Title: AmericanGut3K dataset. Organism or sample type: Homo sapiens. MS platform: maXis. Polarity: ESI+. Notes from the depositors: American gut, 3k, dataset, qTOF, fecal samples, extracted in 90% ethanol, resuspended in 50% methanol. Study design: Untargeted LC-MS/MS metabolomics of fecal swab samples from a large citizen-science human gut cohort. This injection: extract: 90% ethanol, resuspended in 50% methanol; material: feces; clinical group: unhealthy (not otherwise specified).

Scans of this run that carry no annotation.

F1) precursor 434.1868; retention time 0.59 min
> 127.088 = 65
> 129.098 = 72
> 130.085 = 116
> 140.070 = 56
> 159.060 = 92
> 167.065 = 54
> 169.100 = 90
> 183.081 = 56
> 209.096 = 67
> 215.104 = 47
> 220.059 = 56
> 226.110 = 58
> 227.161 = 52
> 230.070 = 47
> 231.059 = 60
> 252.082 = 49
> 257.195 = 47
> 266.066 = 74
> 277.082 = 58
> 291.175 = 69
> 323.147 = 143
> 324.060 = 54
> 389.024 = 81
> 392.170 = 105
> 397.167 = 52
> 432.156 = 114
> 432.219 = 72
> 434.190 = 999

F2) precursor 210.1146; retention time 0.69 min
> 84.043 = 101
> 94.094 = 95
> 100.980 = 65
> 103.036 = 168
> 110.064 = 76
> 112.037 = 87
> 133.084 = 95
> 147.065 = 101
> 147.121 = 73
> 151.052 = 143
> 182.029 = 93
> 183.110 = 90
> 198.137 = 51
> 210.111 = 999

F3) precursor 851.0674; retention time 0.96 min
> 86.095 = 82
> 216.005 = 92
> 229.039 = 95
> 230.044 = 999
> 231.045 = 170
> 232.034 = 85
> 235.167 = 85
> 252.033 = 82
> 260.181 = 99
> 296.956 = 78
> 344.097 = 89
> 394.001 = 85
> 402.109 = 72
> 453.066 = 82
> 469.286 = 85
> 469.410 = 95
> 471.984 = 130
> 477.026 = 85
> 507.967 = 75
> 513.136 = 75
> 566.917 = 78
> 620.583 = 102
> 643.922 = 143
> 644.019 = 208
> 648.490 = 92
> 726.045 = 78
> 727.748 = 89
> 744.894 = 89

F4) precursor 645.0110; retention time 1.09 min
> 206.974 = 470
> 289.035 = 999
> 300.088 = 509
> 303.188 = 509
> 360.045 = 588
> 430.418 = 646
> 456.024 = 549
> 522.748 = 470
> 533.617 = 470
> 544.732 = 353
> 554.964 = 549
> 564.852 = 431
> 567.531 = 940
> 605.170 = 451
> 612.972 = 470
> 645.017 = 980

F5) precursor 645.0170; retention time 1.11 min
> 98.030 = 279
> 132.962 = 186
> 173.131 = 395
> 235.983 = 302
> 288.976 = 523
> 308.900 = 418
> 317.896 = 290
> 337.050 = 209
> 357.087 = 267
> 369.001 = 290
> 374.967 = 279
> 379.049 = 232
> 460.043 = 221
> 463.930 = 349
> 501.110 = 581
> 508.026 = 209
> 518.969 = 267
> 540.013 = 186
> 582.491 = 302
> 583.098 = 232
> 585.796 = 197
> 605.099 = 209
> 610.479 = 372
> 645.026 = 999

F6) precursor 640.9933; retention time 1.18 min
> 205.985 = 841
> 305.869 = 578
> 337.996 = 605
> 340.149 = 500
> 359.004 = 473
> 383.956 = 421
> 389.869 = 657
> 408.446 = 999
> 435.173 = 500
> 463.005 = 578
> 477.987 = 447
> 505.095 = 788
> 522.003 = 447
> 526.984 = 578
> 547.430 = 631
> 557.024 = 762
> 565.541 = 947
> 569.448 = 500
> 582.009 = 657
> 597.121 = 815
> 602.009 = 578
> 602.805 = 867
> 620.457 = 762
> 622.180 = 657
> 630.801 = 657

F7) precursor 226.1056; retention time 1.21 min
> 86.096 = 62
> 101.058 = 77
> 114.966 = 83
> 126.055 = 139
> 128.069 = 77
> 141.026 = 83
> 142.013 = 52
> 152.023 = 77
> 154.046 = 77
> 159.965 = 55
> 180.103 = 108
> 182.079 = 71
> 203.024 = 123
> 207.112 = 139
> 214.167 = 111
> 226.104 = 999

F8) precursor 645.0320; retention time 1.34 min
> 188.095 = 849
> 238.978 = 400
> 249.897 = 674
> 318.975 = 749
> 481.215 = 450
> 504.855 = 649
> 547.065 = 450
> 567.808 = 999
> 571.991 = 875
> 586.839 = 699
> 621.020 = 875
> 622.056 = 524
> 641.517 = 924
> 641.960 = 425
> 641.997 = 674

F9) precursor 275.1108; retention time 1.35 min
> 87.101 = 66
> 142.156 = 83
> 157.094 = 83
> 160.044 = 80
> 160.919 = 69
> 166.171 = 47
> 180.912 = 94
> 187.053 = 44
> 197.161 = 89
> 203.905 = 72
> 210.144 = 69
> 220.976 = 77
> 228.128 = 66
> 231.077 = 64
> 236.902 = 55
> 245.106 = 94
> 249.960 = 97
> 252.939 = 116
> 257.079 = 83
> 259.112 = 91
> 264.910 = 66
> 275.110 = 999

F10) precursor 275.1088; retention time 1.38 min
> 95.084 = 33
> 114.051 = 61
> 129.103 = 61
> 137.084 = 61
> 144.078 = 57
> 145.024 = 45
> 176.030 = 55
> 211.142 = 59
> 231.081 = 35
> 234.957 = 33
> 245.949 = 31
> 259.116 = 72
> 275.109 = 999

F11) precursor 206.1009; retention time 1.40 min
> 117.056 = 29
> 117.068 = 30
> 118.064 = 102
> 128.051 = 28
> 130.062 = 35
> 143.073 = 58
> 144.079 = 113
> 146.059 = 387
> 147.066 = 22
> 154.189 = 50
> 158.084 = 29
> 159.093 = 93
> 165.003 = 23
> 170.063 = 70
> 181.946 = 27
> 188.070 = 999
> 189.074 = 121
> 190.082 = 30
> 190.242 = 20

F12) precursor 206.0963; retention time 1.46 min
> 116.055 = 33
> 117.069 = 20
> 118.063 = 75
> 130.069 = 36
> 132.080 = 134
> 142.065 = 27
> 143.076 = 59
> 144.081 = 20
> 145.085 = 32
> 146.060 = 391
> 147.061 = 28
> 159.088 = 106
> 161.084 = 36
> 170.057 = 35
> 181.036 = 26
> 183.179 = 34
> 188.009 = 24
> 188.070 = 999
> 189.071 = 136
> 195.001 = 32
> 197.030 = 21

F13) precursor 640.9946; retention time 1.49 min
> 188.992 = 709
> 285.107 = 644
> 341.034 = 677
> 408.063 = 999
> 435.849 = 709
> 437.065 = 838
> 445.886 = 999
> 451.791 = 612
> 466.906 = 709
> 481.105 = 774
> 510.392 = 741
> 573.303 = 644
> 585.007 = 870
> 601.960 = 612
> 602.029 = 548
> 603.016 = 709
> 615.155 = 774

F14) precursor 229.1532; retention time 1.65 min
> 86.095 = 559
> 116.071 = 999
> 117.934 = 74
> 118.945 = 56
> 128.955 = 74
> 129.067 = 71
> 135.944 = 77
> 142.095 = 71
> 161.129 = 92
> 181.946 = 89
> 186.957 = 101
> 187.986 = 86
> 190.935 = 113
> 191.987 = 86
> 204.966 = 54
> 229.152 = 788

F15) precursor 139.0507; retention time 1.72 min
> 79.018 = 115
> 95.013 = 136
> 95.969 = 123
> 115.045 = 140
> 116.969 = 123
> 125.924 = 82
> 126.044 = 300
> 139.053 = 999

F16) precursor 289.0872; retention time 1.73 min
> 112.043 = 39
> 118.083 = 24
> 133.012 = 24
> 143.117 = 39
> 165.067 = 34
> 171.110 = 112
> 176.108 = 27
> 178.099 = 26
> 196.107 = 26
> 206.980 = 40
> 220.976 = 32
> 221.034 = 55
> 229.155 = 28
> 232.088 = 33
> 235.057 = 33
> 244.071 = 43
> 245.130 = 27
> 251.117 = 44
> 255.175 = 32
> 260.915 = 26
> 265.096 = 41
> 266.000 = 24
> 266.882 = 28
> 271.101 = 104
> 273.042 = 33
> 280.116 = 43
> 287.143 = 33
> 289.088 = 999

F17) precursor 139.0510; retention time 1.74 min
> 88.950 = 116
> 111.967 = 175
> 112.987 = 102
> 113.035 = 170
> 122.039 = 145
> 125.960 = 116
> 126.039 = 107
> 126.969 = 150
> 131.975 = 160
> 135.046 = 136
> 137.012 = 296
> 139.049 = 999

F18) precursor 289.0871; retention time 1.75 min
> 118.086 = 34
> 131.084 = 32
> 161.985 = 34
> 171.110 = 101
> 177.101 = 34
> 178.100 = 62
> 196.110 = 135
> 197.117 = 57
> 203.010 = 28
> 207.179 = 28
> 208.083 = 50
> 217.978 = 46
> 221.044 = 29
> 224.124 = 48
> 227.191 = 47
> 230.195 = 37
> 231.067 = 47
> 241.111 = 34
> 242.115 = 34
> 243.171 = 20
> 246.982 = 22
> 251.106 = 34
> 270.129 = 25
> 271.094 = 29
> 271.185 = 38
> 272.105 = 32
> 289.087 = 999

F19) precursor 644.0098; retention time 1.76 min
> 142.009 = 84
> 194.925 = 74
> 265.945 = 90
> 297.093 = 62
> 311.946 = 56
> 358.919 = 49
> 386.153 = 56
> 405.159 = 105
> 409.139 = 74
> 424.063 = 68
> 424.905 = 49
> 428.931 = 77
> 458.139 = 71
> 466.529 = 74
> 521.981 = 59
> 568.456 = 108
> 603.014 = 68
> 617.845 = 71
> 622.023 = 53
> 637.730 = 53
> 641.009 = 93
> 641.505 = 53
> 642.492 = 65
> 644.008 = 999

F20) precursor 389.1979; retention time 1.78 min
> 132.098 = 396
> 146.031 = 396
> 146.097 = 620
> 161.027 = 500
> 165.161 = 534
> 174.114 = 689
> 180.096 = 379
> 195.064 = 999
> 199.076 = 396
> 204.977 = 413
> 209.979 = 344
> 218.084 = 689
> 243.121 = 431
> 247.126 = 396
> 252.038 = 396
> 282.140 = 413
> 288.085 = 362
> 289.946 = 482
> 310.134 = 620
> 326.154 = 482
> 352.131 = 482
> 358.728 = 637
> 360.929 = 465
> 369.882 = 431
> 370.134 = 482
> 371.002 = 517
> 371.192 = 448
> 374.102 = 413

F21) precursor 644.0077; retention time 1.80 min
> 181.064 = 85
> 217.084 = 99
> 237.117 = 82
> 270.065 = 61
> 283.013 = 68
> 286.926 = 58
> 341.067 = 71
> 390.252 = 71
> 490.927 = 82
> 529.123 = 71
> 530.954 = 92
> 540.744 = 102
> 553.241 = 82
> 576.552 = 82
> 595.198 = 65
> 608.081 = 105
> 622.030 = 82
> 628.198 = 58
> 640.846 = 92
> 641.004 = 296
> 641.496 = 95
> 644.009 = 999

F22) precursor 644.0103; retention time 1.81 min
> 220.886 = 77
> 228.970 = 63
> 282.045 = 66
> 291.171 = 60
> 340.927 = 63
> 350.951 = 83
> 352.973 = 68
> 365.077 = 46
> 378.965 = 74
> 401.167 = 71
> 421.166 = 63
> 453.107 = 63
> 479.708 = 74
> 516.628 = 68
> 524.116 = 51
> 535.001 = 49
> 535.941 = 66
> 540.830 = 60
> 541.843 = 88
> 569.506 = 77
> 602.027 = 237
> 602.995 = 57
> 607.197 = 49
> 611.629 = 77
> 637.984 = 86
> 641.012 = 146
> 641.504 = 68
> 644.010 = 999

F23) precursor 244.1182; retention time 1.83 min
> 84.959 = 452
> 111.041 = 566
> 113.077 = 358
> 114.053 = 433
> 152.108 = 848
> 160.093 = 584
> 171.036 = 490
> 181.053 = 999
> 184.088 = 566
> 185.073 = 433
> 198.045 = 566
> 220.060 = 452
> 226.113 = 659
> 226.181 = 377

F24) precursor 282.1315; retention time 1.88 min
> 118.085 = 633
> 136.079 = 233
> 144.105 = 391
> 148.040 = 250
> 148.075 = 225
> 150.043 = 150
> 162.030 = 142
> 164.045 = 166
> 164.069 = 383
> 165.054 = 999
> 168.102 = 175
> 174.112 = 200
> 174.138 = 291
> 178.094 = 191
> 181.005 = 250
> 183.116 = 524
> 185.160 = 266
> 196.090 = 250
> 207.110 = 241
> 211.077 = 333
> 227.164 = 391
> 236.095 = 200
> 238.154 = 275
> 242.080 = 250
> 247.137 = 175
> 250.080 = 142
> 260.104 = 291
> 277.918 = 208

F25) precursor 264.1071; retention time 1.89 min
> 85.028 = 95
> 114.088 = 67
> 120.081 = 76
> 175.089 = 89
> 179.069 = 73
> 185.113 = 76
> 218.100 = 55
> 230.066 = 58
> 234.092 = 67
> 247.086 = 153
> 247.239 = 76
> 248.095 = 58
> 249.158 = 67
> 259.068 = 119
> 262.130 = 67
> 264.106 = 999

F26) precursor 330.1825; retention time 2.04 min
> 84.079 = 699
> 86.099 = 599
> 100.038 = 616
> 110.057 = 466
> 118.092 = 582
> 138.126 = 533
> 150.105 = 416
> 153.087 = 433
> 158.098 = 999
> 166.094 = 433
> 178.103 = 416
> 179.069 = 416
> 180.065 = 500
> 184.090 = 500
> 187.151 = 666
> 191.100 = 582
> 197.104 = 433
> 200.047 = 649
> 215.075 = 449
> 215.127 = 416
> 226.146 = 500
> 234.156 = 500
> 280.030 = 433
> 281.165 = 433
> 310.042 = 999
> 311.030 = 433
> 311.163 = 449
> 313.154 = 549

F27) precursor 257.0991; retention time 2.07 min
> 86.054 = 41
> 97.066 = 34
> 98.979 = 49
> 125.095 = 25
> 126.133 = 39
> 128.069 = 26
> 134.092 = 41
> 140.070 = 36
> 140.986 = 37
> 169.076 = 34
> 171.009 = 39
> 181.006 = 23
> 191.108 = 40
> 192.987 = 25
> 201.064 = 39
> 210.113 = 23
> 213.126 = 43
> 220.002 = 23
> 220.970 = 23
> 222.117 = 40
> 227.097 = 26
> 233.011 = 46
> 235.006 = 32
> 238.013 = 34
> 238.113 = 46
> 239.123 = 43
> 251.025 = 103
> 257.098 = 999

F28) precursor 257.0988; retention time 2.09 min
> 89.059 = 41
> 100.074 = 36
> 107.053 = 51
> 112.093 = 70
> 135.098 = 64
> 136.049 = 73
> 149.115 = 49
> 152.993 = 55
> 160.977 = 36
> 171.022 = 41
> 196.106 = 68
> 203.077 = 47
> 210.133 = 53
> 212.189 = 41
> 215.114 = 62
> 233.007 = 73
> 234.005 = 92
> 235.020 = 49
> 238.103 = 45
> 239.145 = 58
> 240.062 = 62
> 250.980 = 60
> 251.003 = 43
> 251.027 = 62
> 257.097 = 999

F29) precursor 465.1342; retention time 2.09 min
> 123.078 = 60
> 149.016 = 51
> 149.143 = 63
> 155.102 = 67
> 184.116 = 51
> 192.893 = 49
> 200.065 = 76
> 203.091 = 67
> 226.979 = 58
> 242.069 = 65
> 263.104 = 112
> 304.115 = 49
> 313.849 = 47
> 341.153 = 56
> 367.979 = 49
> 369.729 = 54
> 385.669 = 74
> 387.076 = 65
> 407.290 = 49
> 408.182 = 67
> 421.106 = 56
> 427.061 = 123
> 430.157 = 51
> 435.072 = 56
> 447.104 = 54
> 447.178 = 49
> 462.214 = 85
> 465.137 = 999

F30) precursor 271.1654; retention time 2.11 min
> 129.069 = 59
> 136.077 = 102
> 143.116 = 56
> 144.046 = 84
> 147.013 = 56
> 165.089 = 50
> 166.051 = 93
> 171.113 = 93
> 175.055 = 78
> 176.074 = 81
> 198.042 = 84
> 198.082 = 93
> 204.018 = 71
> 207.123 = 74
> 225.123 = 84
> 241.100 = 78
> 243.094 = 99
> 252.125 = 71
> 254.091 = 78
> 256.185 = 65
> 261.206 = 143
> 264.782 = 62
> 269.126 = 68
> 271.164 = 999
